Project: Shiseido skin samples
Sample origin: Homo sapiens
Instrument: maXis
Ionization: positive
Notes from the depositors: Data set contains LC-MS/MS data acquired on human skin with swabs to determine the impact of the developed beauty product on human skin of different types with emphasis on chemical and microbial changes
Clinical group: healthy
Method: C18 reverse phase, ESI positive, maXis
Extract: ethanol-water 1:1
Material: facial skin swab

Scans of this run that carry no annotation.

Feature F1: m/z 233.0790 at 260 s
VERY STRONG, >60% at m/z 233.0785.
MEDIUM, 5-25% at m/z 99.9823, 105.0339, 135.0086, 178.0838, 213.9236, 219.0624, 223.0609, 225.0594, 227.9637.

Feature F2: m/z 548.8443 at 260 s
VERY STRONG, >60% at m/z 103.0757.
STRONG, 25-60% at m/z 147.0996, 177.1122, 547.2845.
MEDIUM, 5-25% at m/z 102.0653, 117.0865, 118.0968, 133.0859, 160.0961, 161.1189, 209.0799, 233.0669, 235.1542, 239.1507, 253.1569, 287.1550, 302.1622, 320.1893, 341.2085, 344.0857, 546.3669, 546.8610.

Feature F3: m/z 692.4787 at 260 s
VERY STRONG, >60% at m/z 692.4763.
MEDIUM, 5-25% at m/z 103.0744, 107.0894, 117.0931, 133.0936, 161.1234, 181.0549, 185.1462, 210.0688, 336.0770, 359.1828, 392.1215, 429.2611, 462.8126, 465.2220, 468.1981, 482.2549, 504.3027, 519.0566, 523.7455, 590.1452, 601.1817.

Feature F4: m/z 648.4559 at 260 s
VERY STRONG, >60% at m/z 648.4521.
MEDIUM, 5-25% at m/z 125.1115, 166.0948, 178.1177, 184.1250, 221.1053, 231.1227, 238.0960, 248.0741, 253.1635, 257.1882, 263.1964, 274.1487, 323.1616, 335.1988, 458.2902, 480.2075, 488.1841, 535.3051, 548.3516, 552.1583, 630.3591.

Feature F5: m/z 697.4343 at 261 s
VERY STRONG, >60% at m/z 697.4352.
WEAK, <5% at m/z 91.0651, 107.0464, 162.1057, 227.2015, 232.1280, 240.0945, 282.0815, 314.8212, 337.1591, 364.1542, 385.1679, 395.2769, 428.8379, 459.2290, 491.0597, 579.7637, 593.1951, 604.1092, 646.3265, 694.4799, 695.4008.

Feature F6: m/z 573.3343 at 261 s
VERY STRONG, >60% at m/z 573.3325.
STRONG, 25-60% at m/z 147.1035.
MEDIUM, 5-25% at m/z 89.0599, 99.0779, 103.0791, 117.0880, 133.0858, 177.1133, 199.0944, 209.0968, 220.1085, 248.7990, 253.0815, 253.1614, 363.1956, 469.2617, 539.3129, 563.4647, 570.3245, 570.8455, 571.2872, 571.3472.

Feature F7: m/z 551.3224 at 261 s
VERY STRONG, >60% at m/z 551.3223.
STRONG, 25-60% at m/z 117.0900, 147.1016, 549.2957.
MEDIUM, 5-25% at m/z 87.0458, 111.0486, 131.0894, 133.0858, 161.1140, 173.0953, 175.1390, 177.1079, 191.1350, 221.1390, 309.1880, 365.2107, 429.2837, 517.9931, 526.9832, 548.3163, 548.8552, 549.3476.

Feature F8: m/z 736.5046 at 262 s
VERY STRONG, >60% at m/z 736.5013.
MEDIUM, 5-25% at m/z 89.0630, 100.0809, 103.0758, 131.1020, 147.1021, 161.0585, 163.0369, 175.1331, 207.0954, 210.0720, 251.1019, 311.2174, 313.2220, 339.1132, 351.2375, 453.2891, 456.0764, 479.1868, 485.1116, 548.7137, 734.3939.

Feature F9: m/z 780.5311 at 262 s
VERY STRONG, >60% at m/z 780.5320.
MEDIUM, 5-25% at m/z 103.0754, 117.0885, 147.1053, 174.1074, 199.1120, 203.1350, 389.2217, 391.2290, 393.2275, 473.1831, 494.1041, 500.2244, 574.8979, 608.1697, 771.4565, 778.4688.
WEAK, <5% at m/z 157.1053, 266.1439, 413.2770, 597.0432, 703.6322.

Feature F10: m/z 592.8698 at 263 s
VERY STRONG, >60% at m/z 592.8741.
STRONG, 25-60% at m/z 103.0741, 161.1261, 177.1170, 265.1645, 445.0224, 590.3265, 590.3808, 591.3312.
MEDIUM, 5-25% at m/z 133.0844, 160.0896, 191.1407, 261.1438, 374.2181, 405.2270, 419.2505, 436.2225, 475.6941, 485.2470, 488.1605, 513.2377, 590.1987.

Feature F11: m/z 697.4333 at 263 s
VERY STRONG, >60% at m/z 697.4319.
MEDIUM, 5-25% at m/z 143.0913, 164.1093, 173.0577, 179.1063, 235.1102, 287.1833, 327.1284, 335.1783, 384.1253, 390.0915, 444.9617, 450.2225, 463.2793, 496.8099, 542.1164, 548.7017, 612.4551, 641.0164, 652.2449, 695.3467, 695.4025.

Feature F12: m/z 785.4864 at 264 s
VERY STRONG, >60% at m/z 785.4857.
MEDIUM, 5-25% at m/z 782.5423.
WEAK, <5% at m/z 195.1014, 212.1338, 221.1199, 223.0914, 246.0869, 277.1715, 329.1469, 336.0467, 353.1589, 386.1865, 476.6679, 541.4575, 574.1485, 624.1342, 675.5821, 771.4073, 781.5389, 782.4208, 783.5461, 783.9800.

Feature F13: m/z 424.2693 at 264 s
VERY STRONG, >60% at m/z 103.0756, 147.1013, 177.1137.
STRONG, 25-60% at m/z 80.0582, 89.0588, 117.0909, 133.0888, 165.1022, 180.1068, 189.1090, 192.1332, 202.1202, 208.1233, 279.1805, 424.2732.
MEDIUM, 5-25% at m/z 109.0998, 131.0724, 199.1028, 253.1610, 263.1501, 297.1808, 336.1701.

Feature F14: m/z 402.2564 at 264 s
VERY STRONG, >60% at m/z 103.0746, 147.1003, 191.1286.
STRONG, 25-60% at m/z 117.0920, 135.1195, 161.1148, 173.1158, 177.1167, 187.1133, 207.0510, 207.1402, 216.1403, 239.1319, 245.1370, 296.8309, 303.1573, 319.1886, 323.2032, 325.2279, 339.2067, 355.1804, 377.2551.

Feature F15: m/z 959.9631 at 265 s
VERY STRONG, >60% at m/z 172.1050, 358.1566, 958.0004, 959.9504.
STRONG, 25-60% at m/z 103.0778, 161.1160, 183.1360, 209.0773, 266.0473, 269.2035, 369.1364, 372.1517, 415.1269, 415.1963, 418.1314, 481.1394, 560.1748, 650.3996, 698.6999, 894.6406, 922.0021, 956.6255.

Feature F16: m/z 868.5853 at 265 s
VERY STRONG, >60% at m/z 868.5858.
MEDIUM, 5-25% at m/z 87.0419, 101.0595, 103.0757, 133.0822, 147.0994, 155.0800, 177.0899, 251.1438, 272.8844, 307.1955, 409.8342, 444.0833, 513.2486, 572.0504, 690.6809, 707.2138, 728.8428, 760.9037, 769.5533, 774.7849, 779.9409.

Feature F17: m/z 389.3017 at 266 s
VERY STRONG, >60% at m/z 270.2402, 389.3015.
STRONG, 25-60% at m/z 271.2441.
MEDIUM, 5-25% at m/z 103.0745, 105.0703, 118.0852, 146.0777, 149.0196, 181.0791, 228.8654, 235.1281, 262.9170, 268.2250, 289.1371, 299.0871, 299.9031, 314.8448, 332.8430, 349.1673, 370.8922, 386.8992, 387.2113.

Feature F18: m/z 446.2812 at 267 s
VERY STRONG, >60% at m/z 103.0742, 117.0912, 133.0862, 177.1099.
STRONG, 25-60% at m/z 104.0805, 129.0902, 147.0985, 161.1116, 192.1325, 221.1398, 232.1443, 315.1864, 426.3060.
MEDIUM, 5-25% at m/z 127.0758, 148.1040, 178.1204, 194.1391, 210.0844, 215.1276, 281.1373, 358.3635, 410.8819.

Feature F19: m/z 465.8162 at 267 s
VERY STRONG, >60% at m/z 103.0760, 147.1025.
STRONG, 25-60% at m/z 117.0919, 133.0864.
MEDIUM, 5-25% at m/z 89.0594, 161.1159, 177.1112, 180.1072, 187.1139, 191.1277, 196.0837, 224.1290, 235.1498, 249.1707, 275.1182, 333.3590, 375.2040, 388.3669, 407.2308, 447.2445, 463.2690, 464.2420.

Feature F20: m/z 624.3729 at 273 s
VERY STRONG, >60% at m/z 624.3705.
STRONG, 25-60% at m/z 621.8876.
MEDIUM, 5-25% at m/z 103.0754, 117.0909, 133.0862, 147.1037, 161.1160, 177.1129, 621.3802, 622.0251, 622.3884.
WEAK, <5% at m/z 175.0975, 191.1296, 195.1215, 235.1564, 249.1679, 293.2135, 346.0580, 385.2599, 476.0018, 476.2866, 491.2827.

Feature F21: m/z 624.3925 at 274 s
VERY STRONG, >60% at m/z 624.3903.
STRONG, 25-60% at m/z 622.0325.
MEDIUM, 5-25% at m/z 103.0743, 117.0928, 133.0869, 147.0966, 221.1350, 235.1554, 621.8602, 621.8915, 622.3964, 622.8854.
WEAK, <5% at m/z 175.0943, 206.1340, 316.3349, 318.0807, 341.2201, 385.2332, 489.5859, 516.4591, 622.2490, 622.3127.

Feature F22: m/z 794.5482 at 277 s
VERY STRONG, >60% at m/z 794.5477.
MEDIUM, 5-25% at m/z 103.0783, 117.0881.
WEAK, <5% at m/z 103.1128, 147.1137, 171.1000, 173.0944, 191.1214, 203.1447, 261.1015, 265.1381, 321.1184, 343.3064, 394.2258, 422.2542, 531.1743, 533.9286, 543.0588, 551.2795, 597.3356, 640.7711, 760.6757.

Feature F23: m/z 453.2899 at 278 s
VERY STRONG, >60% at m/z 103.0757, 147.1008.
STRONG, 25-60% at m/z 89.0585, 117.0923, 133.0848, 161.1181, 162.1230, 177.1125, 209.1344.
MEDIUM, 5-25% at m/z 87.0794, 101.0611, 187.1165, 191.1293, 193.1131, 199.0916, 205.1446, 221.1353, 224.1260, 248.1220, 279.1834, 297.1883, 329.1928.

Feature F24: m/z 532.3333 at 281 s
VERY STRONG, >60% at m/z 103.0764, 117.0909.
STRONG, 25-60% at m/z 133.0851, 147.1006, 161.1159, 177.1113.
MEDIUM, 5-25% at m/z 89.0575, 151.0890, 175.1342, 191.1375, 214.1061, 221.1389, 231.1423, 235.1535, 263.1880, 297.1896, 309.1992, 319.1676, 427.2515, 433.2427, 435.2562, 507.5038.

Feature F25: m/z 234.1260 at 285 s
VERY STRONG, >60% at m/z 101.0548, 176.9518, 188.1577, 191.9482, 206.9927, 212.9702.
STRONG, 25-60% at m/z 156.0813, 203.9997, 210.9693.

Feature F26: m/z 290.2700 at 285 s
VERY STRONG, >60% at m/z 273.1879, 288.2910, 290.2732.
STRONG, 25-60% at m/z 165.0864, 204.0867, 271.1790.
MEDIUM, 5-25% at m/z 138.0573, 175.1054, 209.1088, 227.0219, 234.1189, 256.7386, 273.1581, 278.1256, 281.1358, 288.2560.

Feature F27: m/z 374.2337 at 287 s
VERY STRONG, >60% at m/z 374.2339.
MEDIUM, 5-25% at m/z 145.0985, 178.9911, 231.1383, 242.2138, 243.8610, 249.0980, 253.1612, 273.0989, 287.1916, 298.9343, 302.8465, 303.1953, 318.1315, 319.1309, 331.1823, 337.2341, 342.4106, 357.2479, 367.2303, 372.0953, 372.2378.

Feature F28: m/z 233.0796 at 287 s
VERY STRONG, >60% at m/z 233.0766.
STRONG, 25-60% at m/z 105.0575, 169.9249, 185.0989, 213.0731, 217.1181.
MEDIUM, 5-25% at m/z 155.0245, 179.0218, 202.0774, 205.1842.

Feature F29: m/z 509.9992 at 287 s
VERY STRONG, >60% at m/z 103.0741, 117.0890, 498.4956, 507.5017.
STRONG, 25-60% at m/z 87.0583, 125.0961, 133.0875, 147.1045, 169.0879, 179.0755, 183.1034, 194.1163, 278.0911, 364.0909, 377.1996, 499.4983, 505.3097, 507.3011, 507.7843, 507.9925.
MEDIUM, 5-25% at m/z 268.1556, 316.9276.

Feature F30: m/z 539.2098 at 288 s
VERY STRONG, >60% at m/z 103.0776, 539.2065.
STRONG, 25-60% at m/z 133.0824, 147.1048, 205.1607, 251.0761, 401.9136, 463.3014, 473.4961, 536.3165, 537.2977.
MEDIUM, 5-25% at m/z 117.0946, 155.1045, 168.0924, 177.1147, 205.0854, 429.1917, 442.5136, 498.4895, 503.1346, 519.0862, 537.3420.

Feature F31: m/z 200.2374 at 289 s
VERY STRONG, >60% at m/z 200.2374.
WEAK, <5% at m/z 159.9669.

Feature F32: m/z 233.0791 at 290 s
VERY STRONG, >60% at m/z 233.0771.
MEDIUM, 5-25% at m/z 168.9233, 186.0926, 193.0825, 193.1130.

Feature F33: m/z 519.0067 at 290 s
VERY STRONG, >60% at m/z 103.0750, 507.4987.
STRONG, 25-60% at m/z 117.0899, 133.0852, 161.1162, 177.1125, 191.1227, 199.0971, 335.2206, 516.5031, 517.3171.
MEDIUM, 5-25% at m/z 131.1240, 147.1170, 234.1292, 273.1419, 289.1743, 333.1930, 399.8514, 410.2786, 413.9089, 498.4930, 515.7764.

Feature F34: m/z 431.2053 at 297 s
VERY STRONG, >60% at m/z 133.0656, 297.1339.
STRONG, 25-60% at m/z 228.1305, 253.1603.
MEDIUM, 5-25% at m/z 101.0683, 103.0763, 134.0651, 191.0278, 202.1000, 220.1300, 248.1310, 267.0699, 307.0739, 338.1785, 345.1971, 352.8647, 361.1557, 373.2474, 406.8786, 413.2957, 425.6613, 429.2749.

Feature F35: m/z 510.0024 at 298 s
VERY STRONG, >60% at m/z 498.4961, 507.5013.
STRONG, 25-60% at m/z 133.0850.
MEDIUM, 5-25% at m/z 147.1022, 165.1556, 191.1345, 248.9194, 265.1638, 323.9841, 332.1600, 353.2753, 368.8813, 395.2529, 501.9437, 506.7904, 506.9602, 507.2864, 507.3226, 507.4546, 507.7566, 507.9985, 508.2995.

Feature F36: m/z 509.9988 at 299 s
VERY STRONG, >60% at m/z 507.4983.
MEDIUM, 5-25% at m/z 89.0577, 119.0839, 124.1230, 183.1745, 212.9257, 230.2551, 245.9394, 291.0427, 293.1302, 340.2807, 390.8574, 395.9730, 397.0799, 439.0851, 451.9883, 473.2950, 482.7518, 498.4878, 498.9696, 505.1071, 508.4859.

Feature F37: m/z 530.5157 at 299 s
VERY STRONG, >60% at m/z 131.0659, 133.0851, 186.0982, 251.2184, 268.9521, 333.0429, 349.3579, 355.7369, 414.9166, 507.5023, 509.8112.
STRONG, 25-60% at m/z 104.0826, 114.0905, 192.0378, 233.0686, 236.8770, 316.9964, 358.6992, 362.6814, 492.7796, 508.0003, 528.8126.

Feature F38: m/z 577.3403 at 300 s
VERY STRONG, >60% at m/z 575.3229.
STRONG, 25-60% at m/z 85.0669, 89.0613, 111.1171, 149.0973, 177.1258, 179.1127, 221.1358, 229.1528, 280.1187, 290.1331, 305.1802, 361.0907, 378.2050, 386.0754, 421.2469, 446.2201, 446.2771, 458.8208, 477.2661, 494.0470, 575.3821.

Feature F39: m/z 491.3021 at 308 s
VERY STRONG, >60% at m/z 491.2988.
STRONG, 25-60% at m/z 103.0751.
MEDIUM, 5-25% at m/z 117.0894, 131.1062, 133.0868, 147.1033, 161.1206, 177.1137, 191.1260, 488.3045, 488.7989, 489.2910.
WEAK, <5% at m/z 111.0778, 118.0938, 167.0802, 238.1575, 271.1370, 289.1741, 295.1217, 421.2356, 435.2617, 488.8419.

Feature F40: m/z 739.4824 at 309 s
VERY STRONG, >60% at m/z 739.4816.
WEAK, <5% at m/z 125.0961, 135.0789, 159.1168, 227.1274, 249.1466, 304.9803, 315.0156, 363.3387, 507.7722, 541.2614, 543.2329, 576.8280, 583.3715, 594.1949, 614.8972, 637.8809, 718.4969, 722.5579, 735.5341, 736.5422, 737.4166.

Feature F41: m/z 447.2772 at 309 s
VERY STRONG, >60% at m/z 447.2737.
STRONG, 25-60% at m/z 103.0781, 444.7585.
MEDIUM, 5-25% at m/z 131.1126, 147.1037, 159.0322, 171.0110, 176.1322, 178.0967, 194.1330, 202.1198, 333.2476, 347.2032, 370.8165, 372.8108, 393.2059, 398.2167, 398.9752, 399.2378, 407.2294, 444.7954, 445.2521.

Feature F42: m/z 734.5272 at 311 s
VERY STRONG, >60% at m/z 734.5266.
STRONG, 25-60% at m/z 103.0736, 437.1922.
MEDIUM, 5-25% at m/z 99.0452, 116.9921, 117.0874, 133.0967, 147.1035, 161.1139, 198.1202, 205.1488, 268.2664, 365.2064, 394.2059, 398.7040, 438.1957, 459.2457, 471.2715, 512.1420, 517.3377, 562.3184, 731.3815.

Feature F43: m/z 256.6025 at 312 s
VERY STRONG, >60% at m/z 160.0492, 236.0854, 255.0491.
STRONG, 25-60% at m/z 103.0726, 123.0798, 135.0827, 140.9847, 144.0084, 149.0359, 154.9995, 162.9887, 164.0367, 169.0594, 173.0099, 199.0539, 214.0750, 214.9893, 227.0874, 238.1093, 239.1529, 254.1020, 254.9881.

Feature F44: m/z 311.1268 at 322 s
VERY STRONG, >60% at m/z 311.1262.
MEDIUM, 5-25% at m/z 109.0663, 142.9395, 155.1084, 249.1817, 261.1457, 266.9491, 268.2646, 309.2030.
WEAK, <5% at m/z 160.9532, 231.0864, 239.1611, 257.1973, 265.9204, 275.1938, 294.2732, 296.1440, 301.1707.

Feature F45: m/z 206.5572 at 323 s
VERY STRONG, >60% at m/z 105.0330.
MEDIUM, 5-25% at m/z 106.0366, 160.9907, 179.0046, 195.0479, 197.0117, 204.0557.
WEAK, <5% at m/z 197.0419.

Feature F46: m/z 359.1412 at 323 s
VERY STRONG, >60% at m/z 359.1438.
STRONG, 25-60% at m/z 190.9520, 341.1283, 341.1555.
MEDIUM, 5-25% at m/z 149.0616, 154.9341, 172.9411, 199.1226, 207.1009, 213.1606, 227.1987, 259.1581, 279.2465, 305.1134, 309.1310, 323.1132, 339.2425, 341.2711, 342.1388, 343.1549, 357.2236, 357.2598.

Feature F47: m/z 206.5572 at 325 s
VERY STRONG, >60% at m/z 105.0343.
STRONG, 25-60% at m/z 160.9911, 195.0473.
MEDIUM, 5-25% at m/z 106.0407, 168.0173, 179.0056, 183.1774, 186.0470, 187.1030, 191.0480, 196.9191, 197.0088.

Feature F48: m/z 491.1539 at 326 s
VERY STRONG, >60% at m/z 489.2866.
STRONG, 25-60% at m/z 103.0765, 133.0858, 233.0781.
MEDIUM, 5-25% at m/z 81.0333, 117.0911, 138.0449, 145.0753, 147.1001, 161.1138, 165.1009, 173.1184, 178.1135, 180.1095, 192.1338, 219.1676, 265.1041, 349.1581, 410.2384, 417.2491, 431.2643, 448.7813.

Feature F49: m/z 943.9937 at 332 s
VERY STRONG, >60% at m/z 943.9876.
MEDIUM, 5-25% at m/z 209.0930, 392.3215, 540.6579, 593.3560, 651.7236, 820.9969.
WEAK, <5% at m/z 290.8987, 368.9665, 387.6927, 451.4893, 481.2913, 575.9646, 587.7581, 594.7658, 764.4658, 775.1921, 791.7474, 794.2864, 838.3292, 898.5328, 941.5222.

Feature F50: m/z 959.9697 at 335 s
VERY STRONG, >60% at m/z 959.9678.
STRONG, 25-60% at m/z 957.9966.
MEDIUM, 5-25% at m/z 152.9909, 165.1280, 175.0963, 209.1386, 280.9988, 295.0838, 308.0147, 406.1959, 421.0536, 425.1752, 451.0488, 496.0734, 616.3871, 619.6813, 628.9346, 715.3807, 717.6146, 727.9588, 785.9410, 805.2562.

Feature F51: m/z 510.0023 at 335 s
VERY STRONG, >60% at m/z 103.0755, 117.0918, 133.0870, 147.1007, 507.4946.
STRONG, 25-60% at m/z 159.0323, 177.1137, 199.0957, 373.2175, 480.4843, 507.3151, 508.0041.
MEDIUM, 5-25% at m/z 89.0590, 131.1101, 161.1152, 169.0961, 203.1271, 205.1446, 209.1279, 364.2084, 405.2111, 498.5067.

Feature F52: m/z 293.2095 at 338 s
VERY STRONG, >60% at m/z 293.2094.
MEDIUM, 5-25% at m/z 97.0587, 99.0788, 151.1112, 152.1218, 201.1635, 251.9101, 254.2048, 271.9281, 274.1388, 275.1769, 276.2012, 284.1656.
WEAK, <5% at m/z 272.0985.

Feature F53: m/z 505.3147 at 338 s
VERY STRONG, >60% at m/z 505.3132.
STRONG, 25-60% at m/z 503.3390.
MEDIUM, 5-25% at m/z 87.0411, 117.0884, 118.0931, 131.1297, 133.0850, 161.1279, 175.1338, 188.1040, 202.1023, 221.1391, 262.1584, 324.9070, 359.2399, 387.2466, 399.8671, 469.2376, 477.5222, 501.7477, 502.8327, 503.3011.

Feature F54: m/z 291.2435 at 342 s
VERY STRONG, >60% at m/z 291.2429.
MEDIUM, 5-25% at m/z 95.0843, 98.1047, 99.1010, 104.1054, 110.1094, 117.0204, 123.1528, 141.0993, 149.1300, 163.1482, 199.0654, 203.1396, 205.1968, 231.2125, 256.9590, 259.0548, 262.0682, 269.9322, 270.0716, 274.2137, 280.1448.

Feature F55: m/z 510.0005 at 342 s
VERY STRONG, >60% at m/z 507.4937.
STRONG, 25-60% at m/z 327.8027, 335.1615, 468.2203, 498.4878, 498.9940.
MEDIUM, 5-25% at m/z 95.0104, 103.0741, 104.1074, 245.1340, 250.9153, 269.1114, 310.1804, 339.9898, 343.1049, 358.9275, 368.9709, 423.5137, 446.8745, 453.3157, 482.9701, 507.7585.

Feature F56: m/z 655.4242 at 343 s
VERY STRONG, >60% at m/z 103.0750, 117.0918, 133.0857, 147.0987, 653.3774.
STRONG, 25-60% at m/z 87.0882, 89.0610, 143.0952, 161.1210, 161.1335, 165.0999, 191.1280, 201.1293, 233.0691, 286.7004, 323.2177, 461.2672, 465.0065, 567.2445, 653.4338, 653.8890, 655.4213.

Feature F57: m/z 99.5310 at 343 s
VERY STRONG, >60% at m/z 88.0238.
STRONG, 25-60% at m/z 79.0193.
WEAK, <5% at m/z 89.9627.

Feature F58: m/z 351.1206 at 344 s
VERY STRONG, >60% at m/z 351.1206.
MEDIUM, 5-25% at m/z 99.0836, 105.0820, 161.1321, 171.1048, 181.1299, 193.1111, 202.1057, 203.1447, 234.1163, 246.7969, 253.2151, 256.2189, 284.8564, 290.9441, 320.8981, 327.1320, 329.2085, 330.9014, 332.9008, 335.2315, 349.1940.

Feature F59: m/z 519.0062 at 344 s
VERY STRONG, >60% at m/z 507.5012.
STRONG, 25-60% at m/z 117.0914, 133.0857, 221.1380, 498.4918.
MEDIUM, 5-25% at m/z 87.0445, 150.9670, 177.1160, 205.0800, 216.1320, 320.9246, 341.2086, 349.1973, 395.4872, 453.9508, 460.0717, 463.3163, 491.8149, 498.9877, 507.9931, 517.0074, 517.3312.

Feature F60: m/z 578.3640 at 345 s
VERY STRONG, >60% at m/z 578.3674.
STRONG, 25-60% at m/z 117.0924.
MEDIUM, 5-25% at m/z 103.0741, 131.1089, 133.0839, 147.0987, 161.1154, 173.1718, 177.1149, 213.1074, 304.1813, 360.2072, 575.3596, 576.4000.
WEAK, <5% at m/z 187.1105, 191.1254, 249.1690, 250.1747, 303.1746, 378.1554, 407.2219, 423.1853.

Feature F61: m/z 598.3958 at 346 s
VERY STRONG, >60% at m/z 103.0740, 117.0898, 131.1071, 161.1163.
STRONG, 25-60% at m/z 89.0587, 133.0880, 148.1041, 169.0896, 177.1147, 179.1311, 189.1565, 191.1215, 263.1870, 269.1689, 275.1204, 360.6683, 363.1841, 535.3091, 572.9939, 595.3437, 595.4194, 598.4011.

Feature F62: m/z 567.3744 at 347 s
VERY STRONG, >60% at m/z 103.0746, 117.0913.
STRONG, 25-60% at m/z 83.0523, 129.0976, 131.1016, 133.0838, 141.0563, 177.1155, 189.1540, 191.1300, 198.1341, 205.1717, 211.1089, 219.1335, 239.2338, 435.2647, 512.3026, 521.3226, 522.3344, 564.3533, 565.3297, 565.6714.

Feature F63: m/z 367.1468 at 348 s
VERY STRONG, >60% at m/z 367.1466.
STRONG, 25-60% at m/z 261.1752, 287.1880.
MEDIUM, 5-25% at m/z 98.9714, 225.1586, 232.1072, 241.1499, 243.1629, 244.1767, 259.1567, 269.1781, 277.1649, 279.1870, 287.3077, 305.1988, 323.2039, 349.1310, 349.1835, 350.1516, 365.2354.
WEAK, <5% at m/z 280.1893, 365.1511.
